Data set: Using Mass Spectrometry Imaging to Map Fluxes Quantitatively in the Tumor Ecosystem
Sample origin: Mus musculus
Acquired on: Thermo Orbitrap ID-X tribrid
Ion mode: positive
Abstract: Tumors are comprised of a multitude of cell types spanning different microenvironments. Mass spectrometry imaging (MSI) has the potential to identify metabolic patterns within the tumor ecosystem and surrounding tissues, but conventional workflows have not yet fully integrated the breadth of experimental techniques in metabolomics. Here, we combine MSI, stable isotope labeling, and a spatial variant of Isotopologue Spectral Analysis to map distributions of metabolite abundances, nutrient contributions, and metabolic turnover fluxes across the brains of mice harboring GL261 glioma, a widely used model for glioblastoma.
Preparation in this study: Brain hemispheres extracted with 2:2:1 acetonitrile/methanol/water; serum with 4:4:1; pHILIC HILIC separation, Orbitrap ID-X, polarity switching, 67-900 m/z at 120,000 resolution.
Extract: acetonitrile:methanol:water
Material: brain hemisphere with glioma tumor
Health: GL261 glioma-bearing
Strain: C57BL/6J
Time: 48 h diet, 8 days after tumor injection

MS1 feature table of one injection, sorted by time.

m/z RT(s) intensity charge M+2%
121.966 169 7.8e3 - -
146.980 171 2.4e4 - -
203.085 171 1.8e4 - -
210.133 171 1.6e4 - -
121.086 171 1.1e4 - -
83.060 171 9.7e3 - -
130.086 171 7.1e3 - -
93.034 171 4.3e3 - -
77.013 171 3.3e3 - -
80.049 173 3.5e4 - -
170.117 173 6.7e3 - -
573.911 173 6.1e3 - -
166.086 173 5.2e3 - -
227.125 173 4.1e3 - -
166.071 175 1.6e4 - -
123.100 175 8.7e3 - -
325.154 175 8.3e3 - -
298.347 175 8.2e3 - -
123.964 175 5.3e3 - -
332.310 177 1.1e4 - -
114.091 179 2.0e4 - -
83.060 179 1.1e4 - -
488.358 179 1.0e4 - -
95.060 179 8.4e3 - -
82.048 179 7.3e3 - -
468.941 179 4.8e3 - -
105.045 180 5.7e4 - -
127.073 180 4.5e4 - -
146.980 180 3.9e4 - -
665.583 180 3.5e4 - -
137.044 180 3.3e4 - -
362.369 180 3.1e4 - -
194.085 180 3.0e4 - -
126.066 180 2.9e4 - -
83.082 180 2.5e4 - -
469.938 180 2.4e4 - -
762.592 180 2.0e4 - -
732.554 180 1.9e4 - -
764.523 180 1.7e4 - -
116.143 180 1.6e4 - -
133.063 180 1.5e4 - -
210.134 180 1.5e4 - -
226.180 180 1.4e4 - -
808.585 180 1.4e4 - -
112.050 180 1.4e4 - -
651.567 180 1.3e4 - -
444.404 180 1.3e4 - -
118.123 180 1.3e4 - -
366.152 180 1.3e4 - -
338.342 180 1.3e4 - -
346.347 180 1.2e4 - -
731.606 180 1.1e4 - -
100.076 180 1.1e4 - -
116.037 180 1.1e4 - -
74.060 180 1.1e4 - -
837.546 180 9.4e3 - -
834.600 180 9.4e3 - -
424.363 180 9.2e3 - -
146.027 180 9.1e3 - -
151.096 180 8.9e3 - -
74.096 180 7.3e3 - -
777.562 180 7.0e3 - -
400.244 180 6.8e3 - -
120.080 180 6.5e3 - -
724.527 180 6.3e3 - -
468.389 180 5.9e3 - -
90.055 180 5.8e3 - -
163.133 180 5.1e3 - -
132.138 180 4.9e3 - -
109.076 180 4.9e3 - -
380.337 180 4.6e3 - -
102.128 182 5.4e4 - -
276.181 182 4.9e4 1 -
104.071 182 4.7e4 - -
123.055 182 4.3e4 - -
239.139 182 3.6e4 - -
130.159 182 3.0e4 - -
214.091 182 2.0e4 - -
88.112 182 1.8e4 - -
145.133 182 1.7e4 - -
789.620 182 1.7e4 - -
130.050 182 1.6e4 - -
271.092 182 1.5e4 - -
444.332 182 1.3e4 - -
274.165 182 1.3e4 - -
617.180 182 1.1e4 - -
752.559 182 1.1e4 1 -
89.060 182 1.0e4 - -
451.927 182 1.0e4 - -
110.071 182 1.0e4 - -
118.065 182 9.9e3 - -
691.598 182 9.7e3 - -
769.557 182 9.4e3 - -
90.021 182 9.4e3 - -
547.915 182 9.1e3 - -
188.070 182 8.9e3 - -
256.118 182 8.1e3 - -
415.211 182 6.9e3 - -
391.960 182 6.7e3 - -
179.048 182 6.7e3 - -
576.410 182 6.6e3 - -
208.064 182 6.6e3 - -
371.315 182 6.5e3 - -
193.143 182 6.5e3 - -
620.436 182 6.4e3 - -
373.949 182 6.2e3 - -
206.154 182 6.1e3 - -
108.068 182 5.8e3 - -
740.522 182 5.7e3 - -
128.071 182 5.6e3 - -
87.044 182 5.4e3 - -
126.055 182 4.8e3 - -
228.196 182 4.8e3 - -
80.049 184 4.3e4 - -
203.085 184 1.8e4 - -
228.098 184 1.4e4 - -
189.087 184 1.2e4 - -
240.268 184 7.2e3 - -
107.060 184 7.1e3 - -
253.093 184 6.8e3 - -
233.915 184 5.3e3 - -
72.081 184 3.7e3 - -
202.180 186 2.3e4 - -
132.056 186 1.6e4 - -
131.118 186 8.5e3 - -
152.056 186 7.0e3 - -
733.557 186 6.3e3 - -
194.117 186 5.5e3 - -
104.037 188 5.4e4 - -
332.319 188 5.3e4 - -
173.477 188 5.2e4 - -
330.060 188 4.7e4 1 -
81.044 188 3.5e4 - -
113.035 188 2.3e4 - -
114.091 188 2.2e4 - -
121.086 188 1.8e4 - -
95.060 188 1.0e4 - -
765.526 188 6.6e3 - -
140.082 188 4.3e3 - -
219.097 190 5.3e4 - -
159.027 190 3.0e4 - -
449.010 190 2.0e4 - -
245.077 190 1.2e4 - -
199.180 190 1.0e4 - -
155.045 190 7.0e3 - -
274.092 190 6.5e3 - -
218.134 192 3.0e4 - -
106.053 192 1.9e4 - -
189.087 192 1.7e4 - -
150.112 192 1.3e4 - -
427.027 192 1.0e4 - -
184.060 192 8.6e3 - -
99.055 192 8.2e3 - -
83.333 192 7.2e3 - -
119.035 193 4.1e4 - -
241.079 193 2.4e4 - -
94.040 193 9.4e3 - -
86.096 193 9.0e3 - -
83.060 193 8.6e3 - -
125.071 193 7.0e3 - -
110.035 195 3.4e4 - -
198.087 195 3.2e4 - -
132.056 195 1.9e4 - -
332.312 195 1.6e4 - -
152.057 195 1.6e4 - -
241.151 195 1.0e4 - -
195.122 195 9.2e3 - -
138.030 195 7.9e3 - -
171.149 195 7.9e3 - -
585.048 195 7.0e3 - -
526.987 195 6.6e3 - -
187.107 195 5.8e3 - -
229.155 197 4.7e4 - -
90.021 197 1.2e4 - -
137.053 197 7.8e3 - -
222.149 197 5.0e3 - -
295.066 199 3.5e4 - -
226.082 199 2.6e4 - -
138.041 199 1.5e4 - -
76.076 199 9.5e3 - -
83.060 199 8.0e3 - -
130.159 201 2.9e4 - -
332.316 201 2.4e4 - -
175.002 201 1.5e4 - -
240.109 201 1.5e4 - -
106.052 203 1.7e4 - -
94.040 203 1.3e4 - -
104.071 205 4.8e4 - -
120.079 205 3.7e4 - -
127.073 205 3.5e4 - -
187.108 205 2.4e4 - -
114.091 205 1.7e4 - -
88.112 205 1.6e4 - -
133.063 205 1.6e4 - -
211.069 206 5.4e4 - -
104.037 206 4.3e4 - -
130.050 206 3.4e4 - -
190.107 206 3.1e4 - -
138.091 206 2.5e4 - -
172.060 206 2.2e4 - -
335.341 206 1.5e4 - -
84.044 206 1.0e4 - -
108.068 206 8.3e3 - -
270.315 206 7.5e3 - -
144.102 208 2.0e4 - -
167.089 210 3.1e4 - -
91.054 210 2.0e4 - -
666.586 212 2.1e4 - -
172.116 212 1.1e4 - -
305.293 214 4.5e4 - -
302.125 214 4.4e4 - -
123.055 214 3.6e4 - -
194.084 214 3.1e4 - -
121.966 214 2.8e4 - -
318.315 214 2.8e4 - -
298.115 214 2.6e4 - -
469.938 214 2.2e4 - -
116.143 214 1.9e4 - -
83.060 214 1.5e4 - -
195.123 214 8.6e3 - -
102.128 216 4.8e4 - -
190.107 216 3.8e4 - -
166.072 216 2.7e4 - -
149.060 216 2.5e4 - -
365.316 216 2.0e4 - -
95.060 216 1.6e4 - -
158.154 216 1.4e4 - -
76.325 216 1.1e4 - -
188.070 216 1.0e4 - -
157.061 218 5.1e4 - -
118.064 218 4.7e4 - -
304.283 218 4.2e4 - -
131.049 218 3.8e4 - -
102.046 218 2.6e4 - -
93.070 218 1.5e4 - -
310.176 218 1.4e4 - -
244.063 218 1.4e4 - -
86.060 218 1.3e4 - -
547.916 218 1.1e4 - -
200.128 218 9.5e3 - -
166.083 219 5.5e4 - -
276.181 219 4.4e4 - -
144.102 219 3.2e4 - -
203.085 219 2.2e4 - -
88.112 219 2.2e4 - -
806.568 219 1.8e4 - -
103.075 219 1.4e4 - -
118.123 219 1.4e4 - -
444.404 219 8.8e3 - -
239.139 221 4.0e4 - -
91.052 221 3.8e4 - -
781.256 221 2.5e4 - -
171.110 221 1.5e4 - -
212.237 223 2.5e4 - -
139.050 223 2.2e4 - -
228.098 223 1.9e4 - -
235.913 223 7.9e3 - -
114.091 225 2.6e4 - -
105.045 227 5.1e4 - -
136.062 227 4.2e4 - -
138.091 227 2.9e4 - -
234.077 227 2.8e4 - -
145.134 227 1.7e4 - -
83.060 227 1.5e4 - -
123.964 227 1.2e4 - -
212.092 229 5.9e4 - -
146.980 229 5.1e4 - -
194.084 229 4.0e4 - -
202.180 229 2.4e4 - -
74.096 229 1.3e4 - -
256.300 229 1.2e4 - -
455.188 229 1.1e4 - -
786.599 229 1.0e4 - -
111.055 231 2.6e4 - -
139.050 233 3.9e4 - -
121.966 233 1.6e4 - -
290.284 233 1.4e4 - -
123.080 233 1.0e4 - -
80.049 234 4.5e4 - -
145.049 234 3.3e4 - -
93.040 234 3.3e4 - -
106.052 234 1.9e4 - -
194.048 234 1.3e4 - -
100.076 234 1.2e4 - -
199.180 234 1.1e4 - -
213.095 234 1.0e4 - -
119.083 236 3.7e4 - -
318.279 236 2.0e4 - -
204.110 238 1.9e4 - -
276.268 240 2.9e4 - -
204.109 242 5.2e4 - -
321.201 242 3.6e4 - -
140.068 242 3.5e4 - -
176.139 242 3.0e4 - -
242.158 244 1.2e4 - -
114.066 246 5.5e4 - -
269.082 246 5.2e4 - -
203.085 246 3.3e4 - -
118.079 246 3.0e4 - -
93.045 246 2.7e4 - -
118.096 246 1.9e4 - -
130.049 249 4.0e4 - -
186.112 249 2.9e4 - -
119.035 251 5.4e4 - -
110.035 251 5.4e4 - -
190.107 251 3.9e4 - -
307.044 251 3.7e4 - -
327.141 251 3.7e4 - -
136.062 251 3.7e4 - -
130.086 251 3.4e4 - -
430.157 251 2.8e4 - -
84.044 251 2.7e4 - -
232.118 251 2.0e4 - -
228.268 251 1.7e4 - -
373.061 251 1.7e4 - -
761.588 251 1.5e4 - -
575.124 251 1.2e4 - -
145.133 251 1.1e4 - -
427.378 251 1.1e4 - -
502.157 251 9.9e3 - -
95.060 251 9.4e3 - -
111.055 251 6.4e3 - -
382.147 251 6.0e3 - -
116.071 253 3.8e4 - -
112.050 253 2.0e4 - -
550.628 253 1.5e4 - -
480.176 253 1.5e4 - -
175.071 253 1.3e4 - -
372.151 253 1.3e4 - -
734.570 253 1.0e4 - -
103.075 253 9.4e3 - -
123.100 253 8.4e3 - -
100.075 253 6.8e3 - -
361.365 253 6.1e3 - -
123.055 255 2.7e4 - -
177.043 255 2.5e4 - -
138.053 255 1.2e4 - -
171.149 255 6.9e3 - -
74.096 255 6.2e3 - -
365.316 255 4.5e3 - -
713.067 257 5.2e4 - -
338.050 257 4.9e4 - -
152.055 257 4.7e4 - -
248.145 257 4.4e4 - -
340.047 257 4.3e4 - -
711.070 257 3.7e4 - -
715.064 257 3.6e4 - -
285.047 257 3.0e4 - -
717.061 257 2.6e4 - -
305.297 257 2.6e4 - -
336.053 257 2.5e4 - -
709.073 257 2.0e4 - -
261.144 257 1.7e4 - -
283.050 257 1.7e4 - -
181.038 257 1.5e4 - -
342.044 257 1.4e4 - -
218.139 257 1.3e4 - -
173.091 257 1.1e4 - -
127.050 257 6.0e3 - -
139.098 257 5.4e3 - -
784.252 257 4.7e3 - -
80.049 258 3.2e4 - -
130.159 258 1.9e4 - -
176.128 258 1.7e4 - -
69.070 258 9.4e3 - -
669.180 258 7.8e3 - -
370.233 258 5.4e3 - -
113.034 258 4.4e3 - -
222.148 258 3.6e3 - -
298.097 258 3.4e3 - -
136.062 260 3.0e4 - -
112.050 260 1.2e4 - -
332.325 260 1.1e4 - -
153.041 260 7.3e3 - -
207.097 260 6.9e3 - -
170.117 260 4.7e3 - -
179.048 260 4.0e3 - -
100.112 260 2.9e3 - -
115.070 260 2.5e3 - -
173.092 262 5.6e4 - -
213.123 262 2.0e4 - -
132.056 262 1.3e4 - -
183.043 262 1.1e4 - -
290.086 262 1.0e4 - -
95.060 262 9.8e3 - -
158.154 262 9.4e3 - -
248.141 262 8.2e3 - -
295.129 262 7.2e3 - -
401.251 262 7.1e3 - -
90.055 262 6.2e3 - -
125.107 262 5.7e3 - -
87.044 262 5.2e3 - -
735.572 262 5.1e3 - -
107.060 262 5.1e3 - -
154.061 262 4.9e3 - -
151.096 262 4.3e3 - -
99.055 262 3.8e3 - -
768.553 262 3.6e3 - -
332.185 262 3.4e3 - -
131.048 262 3.2e3 - -
